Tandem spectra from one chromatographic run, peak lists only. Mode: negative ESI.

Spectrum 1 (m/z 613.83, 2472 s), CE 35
ProductMz: 605.09 595.46 568.39 594.53 557.05 560.06 567.31 485.92 526.82 469.80 433.06 604.34 487.48 553.32 581.95 556.03 471.22 544.50 573.87 182.41 613.59 608.71
relative abundance: 100 50 19 17 15 14 10 8 8 7 7 6 6 5 5 5 4 4 4 3 3 3

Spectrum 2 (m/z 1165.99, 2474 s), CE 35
ProductMz: 1006.11 1121.34 1104.31 906.13 1150.50
relative abundance: 100 22 9 6 6

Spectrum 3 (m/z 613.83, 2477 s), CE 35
ProductMz: 595.76 567.31 570.62 593.30 573.14 542.83 210.13 467.30 541.54 575.76 465.39 569.56 545.98 496.62 525.68 581.65 605.48 523.02 549.98
relative abundance: 100 95 34 31 27 21 17 16 15 15 14 13 12 11 10 9 8 8 7

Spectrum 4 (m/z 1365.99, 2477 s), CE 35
ProductMz: 1006.21 1077.58
relative abundance: 100 87

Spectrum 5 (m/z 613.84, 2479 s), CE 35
ProductMz: 596.80 567.24 590.18 542.09 595.90 569.98 582.41 568.10 577.10 569.02 526.46 604.97 313.22 578.81 226.18 426.23 415.75 461.20 574.32 549.83 579.77
relative abundance: 100 78 76 72 68 67 66 65 54 44 38 34 28 23 22 19 18 15 14 14 8

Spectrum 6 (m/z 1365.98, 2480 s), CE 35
ProductMz: 1205.87 1085.72
relative abundance: 100 47

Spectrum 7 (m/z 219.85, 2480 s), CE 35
ProductMz: 201.04 201.88 175.18 173.01 203.07 204.69 191.17 150.10 114.97 176.19 215.12
relative abundance: 100 41 22 10 8 6 5 5 4 3 3

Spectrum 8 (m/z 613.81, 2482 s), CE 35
ProductMz: 567.59 612.17 577.99 595.85 597.01 467.02 590.51 569.75 591.25 525.94 382.35 605.13 496.95 568.26 526.72 531.29 443.01 584.72 542.28 559.65 594.97 540.03
relative abundance: 100 59 53 52 45 41 40 27 25 20 16 15 14 11 11 11 9 9 8 6 6 6

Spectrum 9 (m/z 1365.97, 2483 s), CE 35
ProductMz: 1314.21 1206.35
relative abundance: 100 12

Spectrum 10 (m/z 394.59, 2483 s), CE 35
ProductMz: 348.25 385.39 333.27 377.15 349.03 338.89 320.10 350.00 355.37 351.02 299.24 376.14 298.15 347.37 148.98 237.19 322.77 297.23 268.91 219.01 247.08 326.32
relative abundance: 100 47 27 26 22 21 19 19 16 15 14 13 9 9 8 7 6 6 5 5 5 5

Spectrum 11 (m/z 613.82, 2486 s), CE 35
ProductMz: 596.12 566.57 521.97 584.44 491.43 591.45 357.16 544.58 568.18 546.17 469.70 583.47 604.61 348.17 576.00 517.44 594.75 522.70 571.10 539.05 553.37 359.09
relative abundance: 100 89 80 73 64 61 54 53 53 50 40 39 38 37 37 36 35 34 30 29 25 21

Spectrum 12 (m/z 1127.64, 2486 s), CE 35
ProductMz: 1089.45 998.62 1043.43 1106.48
relative abundance: 100 91 50 40

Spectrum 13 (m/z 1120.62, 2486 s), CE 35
ProductMz: 1102.85 1111.36 1012.85
relative abundance: 100 91 56

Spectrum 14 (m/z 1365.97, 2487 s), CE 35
ProductMz: 1324.02 1106.19 823.70
relative abundance: 100 48 34

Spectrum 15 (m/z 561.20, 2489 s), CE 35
ProductMz: 514.85 538.11 472.75 527.14 417.19 516.63 542.92 534.83 497.55 538.78 529.38 500.17 553.00 452.91 499.11 504.16 264.84 471.72 506.03
relative abundance: 100 50 41 41 38 37 29 21 19 15 15 14 13 12 12 11 10 9 6

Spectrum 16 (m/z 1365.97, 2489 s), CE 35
ProductMz: 1366.14 1357.01
relative abundance: 100 98

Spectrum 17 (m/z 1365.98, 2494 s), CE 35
ProductMz: 1228.79
relative abundance: 100

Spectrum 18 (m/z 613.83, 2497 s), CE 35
ProductMz: 595.79 604.54 567.67 523.29 590.38 594.93 527.94 524.01 579.16 570.82 587.06 593.36 576.24 583.55 538.11 569.61 586.37 527.24 542.97 271.14 471.10 540.85
relative abundance: 100 48 34 33 32 30 29 29 28 24 19 16 16 15 13 13 12 10 9 9 7 7

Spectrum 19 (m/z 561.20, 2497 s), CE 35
ProductMz: 514.96 531.61 542.72 517.16 487.95 465.14 519.91 499.11 543.51 489.07 486.84 472.85 466.37 539.96 537.75 307.15 425.77 541.84 551.77 529.79 472.21 246.26
relative abundance: 100 61 60 44 28 27 25 24 23 21 16 9 8 7 7 7 7 7 6 6 6 5

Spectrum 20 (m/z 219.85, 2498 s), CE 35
ProductMz: 201.08 202.02 175.12 173.09 203.13 160.89
relative abundance: 100 30 9 5 4 3

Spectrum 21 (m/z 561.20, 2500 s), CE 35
ProductMz: 515.24 552.03 542.81 529.70 380.65 553.14 471.16 488.10 475.52 538.27 517.29 516.54 473.06 296.82 503.15 414.79 507.95 543.94 500.04 455.16 525.15 522.94
relative abundance: 100 92 58 40 24 23 23 19 19 17 15 14 14 11 11 10 9 8 7 7 7 6

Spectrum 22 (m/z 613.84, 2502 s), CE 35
ProductMz: 596.02 480.39 567.95 595.27 568.84 547.30 567.28 549.04 596.97 591.02 400.05 468.75 466.93 471.51 526.14 433.18 508.04
relative abundance: 100 34 24 24 22 19 19 15 12 10 9 8 8 8 6 5 4

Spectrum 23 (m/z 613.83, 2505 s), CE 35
ProductMz: 595.75 604.75 591.43 525.76 567.21 593.03 581.80 593.73 540.86 385.15 542.41 498.95 594.84 569.38 570.52 482.17 567.98 525.01 467.97
relative abundance: 100 78 67 65 63 60 58 50 44 35 33 31 30 26 25 23 22 11 9

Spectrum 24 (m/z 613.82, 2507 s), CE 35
ProductMz: 595.74 577.99 593.09 567.92 604.69 526.04 487.30 566.96 613.92 545.01 549.11 562.47 483.13 560.72 519.09 538.84 283.16 565.26 586.55 509.33 596.68 510.92
relative abundance: 100 81 54 32 32 26 24 22 21 20 17 16 16 15 14 14 13 12 10 8 8 8

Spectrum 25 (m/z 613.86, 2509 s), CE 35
ProductMz: 568.22 595.22 577.55 531.27 559.87 604.49 596.18 482.88 457.14 266.77 582.43 540.80 578.17 578.93 524.05 538.58 543.40 525.77 487.62 330.16
relative abundance: 100 68 49 37 34 32 29 22 17 16 16 14 14 13 13 10 8 8 7 5

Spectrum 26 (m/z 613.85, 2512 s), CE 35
ProductMz: 567.18 596.15 567.86 569.13 576.88 604.52 532.55 525.92 599.62 391.47 581.50 594.53 493.22 518.53 572.78 269.47 541.27 577.77 556.93
relative abundance: 100 70 33 32 30 29 23 21 19 17 16 12 11 7 6 6 5 4 3

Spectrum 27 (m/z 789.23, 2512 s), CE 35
ProductMz: 739.31 626.81 742.55 754.96 726.35 703.20 743.49 584.39 701.05 785.10 737.76 731.07 757.48 752.99 701.67 693.13 729.67 657.11
relative abundance: 100 60 43 41 36 35 32 29 23 22 16 16 15 15 15 13 9 7

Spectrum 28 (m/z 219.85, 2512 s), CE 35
ProductMz: 201.17 202.07 173.03 175.09
relative abundance: 100 26 11 5

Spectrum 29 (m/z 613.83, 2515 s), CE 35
ProductMz: 469.87 523.62 542.35 583.96 567.81 595.87 604.40 587.37 596.89 369.12 567.17 545.66 555.87 594.86 434.08 395.22 551.16 485.57 507.87 529.31 544.00 355.13
relative abundance: 100 81 58 56 55 52 49 49 45 45 43 43 33 32 28 27 26 26 26 24 23 21

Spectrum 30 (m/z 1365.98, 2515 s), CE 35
ProductMz: 1308.31 1205.91
relative abundance: 100 82

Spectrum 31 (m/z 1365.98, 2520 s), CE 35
ProductMz: 1254.81 1338.07 1206.15 819.65
relative abundance: 100 79 26 15

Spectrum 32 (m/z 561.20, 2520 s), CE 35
ProductMz: 542.81 514.80 529.09 543.89 524.95 517.04 325.23 503.19 499.34 422.90 506.03 331.12 404.41 465.47 546.45 417.17 415.02 497.64 492.92 343.63 377.97 478.86
relative abundance: 100 47 46 42 29 28 18 11 11 8 8 7 6 6 6 5 5 4 3 3 3 3

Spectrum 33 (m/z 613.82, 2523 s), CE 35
ProductMz: 595.38 569.42 567.43 578.14 596.00 514.33 604.59 585.61 483.48 525.44 528.38 524.60 546.30 565.97 540.21 586.89 537.79 378.08 549.32 523.84 571.18 600.06
relative abundance: 100 98 82 72 49 35 28 25 24 22 19 14 13 12 12 11 10 9 9 7 7 7

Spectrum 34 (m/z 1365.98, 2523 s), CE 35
ProductMz: 1347.35 1205.89 903.68
relative abundance: 100 84 36

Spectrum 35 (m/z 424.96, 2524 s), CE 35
ProductMz: 406.89 378.99 382.64 340.96 397.99 372.26 416.29 357.07 407.92 336.91 331.35 388.78 309.26 386.31 365.22 350.73 381.15
relative abundance: 100 49 29 24 22 18 16 14 11 8 7 7 6 6 6 4 3

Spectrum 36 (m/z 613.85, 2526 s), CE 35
ProductMz: 595.95 613.77 568.05 591.97 605.38 416.18 525.78 517.88 398.86 595.08 542.77 598.39 585.90
relative abundance: 100 45 44 42 40 34 32 23 14 14 13 10 10

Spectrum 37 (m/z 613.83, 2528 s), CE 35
ProductMz: 571.95 596.33 568.30 584.35 586.42 510.86 567.11 485.72 577.67 590.56 525.80 480.07 497.19 594.91 566.33 563.97 527.32 486.78 470.12 570.93 427.22 541.24
relative abundance: 100 96 78 73 66 64 63 55 52 51 48 48 47 47 40 40 26 25 23 20 18 18

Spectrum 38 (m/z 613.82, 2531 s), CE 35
ProductMz: 567.94 596.80 605.23 188.04 599.11 517.80 591.35 570.68 556.42 498.58 583.23 501.89 513.22 578.02 554.86 595.90 427.33 557.25 545.09 528.26 462.49 532.98
relative abundance: 100 92 77 45 38 30 24 22 21 20 19 19 18 17 13 12 12 12 11 10 10 10

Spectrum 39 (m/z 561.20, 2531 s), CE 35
ProductMz: 515.03 537.72 502.37 542.78 543.46 551.41 534.50 351.18 516.88 497.95 544.18 472.83 403.78 513.10 237.10 560.99 538.70 507.62 503.04 498.81 217.25 533.88
relative abundance: 100 99 49 48 47 44 34 32 31 25 23 21 14 14 13 11 11 9 9 9 7 7

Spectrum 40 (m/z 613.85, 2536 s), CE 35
ProductMz: 596.00 590.21 546.25 568.10 548.97 550.91 555.60 595.08 425.16 522.19 553.00 465.20 540.93 567.11 525.53 503.18 545.03 568.73 613.74 549.91 576.91 377.80
relative abundance: 100 92 56 52 44 42 36 31 30 29 27 24 21 20 19 17 13 12 11 11 11 10

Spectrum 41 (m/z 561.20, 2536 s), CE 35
ProductMz: 543.02 514.95 516.72 492.79 531.50 428.89 553.02 536.65 538.36 425.27 400.10 358.33 489.68 540.00 288.92 472.72 476.16 251.04
relative abundance: 100 44 23 20 20 19 19 17 15 14 12 11 10 10 9 7 6 4

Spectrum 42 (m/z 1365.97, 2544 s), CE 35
ProductMz: 1205.78 1301.49 1321.61 1347.67
relative abundance: 100 56 25 16

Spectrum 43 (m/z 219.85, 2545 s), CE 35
ProductMz: 201.09 201.97 173.07 175.98 175.15 203.10 219.86
relative abundance: 100 22 7 7 4 4 2

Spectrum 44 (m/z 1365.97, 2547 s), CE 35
ProductMz: 1345.87 1206.17 706.13 1344.37
relative abundance: 100 70 46 27

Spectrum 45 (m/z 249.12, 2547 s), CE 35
ProductMz: 231.14 171.05 186.98 213.14 205.00 136.96 222.00
relative abundance: 100 10 10 10 4 3 2

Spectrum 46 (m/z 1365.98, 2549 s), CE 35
ProductMz: 1206.09 1347.65
relative abundance: 100 33

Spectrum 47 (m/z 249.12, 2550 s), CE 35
ProductMz: 231.14 187.06 213.14 204.99 170.95 92.99 137.21 233.11 176.90 215.12
relative abundance: 100 15 12 8 7 4 3 3 2 2

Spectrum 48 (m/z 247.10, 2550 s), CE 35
ProductMz: 229.10 211.07 203.06 213.09 201.02 185.11 221.07
relative abundance: 100 94 6 4 3 3 2

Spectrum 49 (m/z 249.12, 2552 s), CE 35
ProductMz: 231.15 187.20 213.09 215.08 204.83 136.93
relative abundance: 100 10 6 5 5 4

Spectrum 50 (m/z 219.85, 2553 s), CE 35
ProductMz: 201.09 201.85 174.97 173.02 176.07 183.14 190.95
relative abundance: 100 24 7 6 4 3 2

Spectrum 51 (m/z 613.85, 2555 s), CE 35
ProductMz: 570.62 567.97 595.18 567.03 484.36 599.75 464.03 468.05 557.43 527.47 611.64 550.98 435.34 526.15 588.26 539.74 549.07 506.85 461.99 466.90 578.27 477.44
relative abundance: 100 61 50 39 38 32 31 28 27 24 21 19 19 19 17 15 12 12 11 11 11 10

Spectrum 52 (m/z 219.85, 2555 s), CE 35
ProductMz: 201.11 202.01 172.92 175.01 192.07 177.04 163.90 203.00 175.83
relative abundance: 100 43 8 7 3 3 3 3 2

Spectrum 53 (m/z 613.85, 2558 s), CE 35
ProductMz: 569.60 567.97 578.15 595.78 566.93 550.21 478.08 512.08 595.16 546.72 497.88 542.98 565.20 525.91 483.12 552.86 331.41 339.92 593.62 614.02 577.03 515.54
relative abundance: 100 94 88 75 72 68 55 53 45 36 29 21 21 18 18 16 13 10 10 8 7 7

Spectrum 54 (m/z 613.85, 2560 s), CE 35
ProductMz: 568.01 508.17 451.03 613.76 590.28 588.90 580.18 525.78 591.12 531.05 594.88 584.73 596.85 568.82
relative abundance: 100 89 85 59 56 50 35 31 30 21 21 19 15 14

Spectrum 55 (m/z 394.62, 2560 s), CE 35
ProductMz: 351.11 349.14 376.99 348.02 376.06 349.99 301.22 359.12 307.36 292.15 331.21 305.72 326.99 394.90 375.26 384.88 338.05 217.02 296.97 298.41 308.08 358.07
relative abundance: 100 97 94 87 27 27 23 21 16 14 14 13 12 12 10 8 8 8 8 7 7 6

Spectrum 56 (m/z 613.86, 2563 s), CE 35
ProductMz: 591.49 596.33 566.84 506.09 578.15 525.83 421.35 585.56 425.20 595.10 567.80 545.11 524.95 546.14 526.94 568.90 348.12 357.28 450.11 479.88 599.35 569.80
relative abundance: 100 78 49 43 36 32 28 27 26 25 21 21 17 17 14 12 11 11 11 9 9 8

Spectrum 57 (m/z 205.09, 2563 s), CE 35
ProductMz: 187.09 160.96
relative abundance: 100 5

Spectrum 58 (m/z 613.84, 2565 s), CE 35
ProductMz: 596.05 521.86 567.21 590.25 595.06 568.04 211.07 576.28 523.93 541.80 613.83 502.13 438.17 604.53 541.07 529.93 467.36 596.80 497.24 471.34 570.92 557.16
relative abundance: 100 48 44 36 32 26 25 21 21 21 20 13 12 12 11 10 8 7 6 6 6 6

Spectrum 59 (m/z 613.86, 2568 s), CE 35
ProductMz: 595.89 533.08 487.92 584.53 555.60 524.28 577.88 567.64 495.57 596.84 543.37 423.22 569.07 408.17 570.22 499.27 426.34 340.85 416.21
relative abundance: 100 78 57 57 40 37 23 21 19 18 18 18 18 14 14 13 12 12 12

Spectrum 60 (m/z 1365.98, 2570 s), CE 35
ProductMz: 1345.70 1206.09 1306.31
relative abundance: 100 98 69

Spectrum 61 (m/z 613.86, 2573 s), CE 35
ProductMz: 595.79 567.77 522.32 549.32 604.42 568.42 569.16 523.76 395.09 525.13 566.57 462.96 461.13 273.29 596.95 357.18 275.01 398.30 556.03 542.46 456.53
relative abundance: 100 67 59 57 39 36 33 32 23 21 19 17 16 15 14 14 12 11 9 7 7

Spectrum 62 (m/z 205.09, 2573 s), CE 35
ProductMz: 187.01 160.87
relative abundance: 100 4

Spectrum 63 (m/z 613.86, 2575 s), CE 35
ProductMz: 567.54 460.09 569.05 595.96 525.91 551.34 586.77 484.23 520.51 523.37 357.06 590.18 578.46 556.86 569.70 481.12 568.38 315.71
relative abundance: 100 99 99 66 66 65 51 34 28 20 20 17 17 16 15 13 13 10

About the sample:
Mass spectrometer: LTQ-FT (Thermo Fisher Scientific)
Sample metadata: a blank or control run
Title: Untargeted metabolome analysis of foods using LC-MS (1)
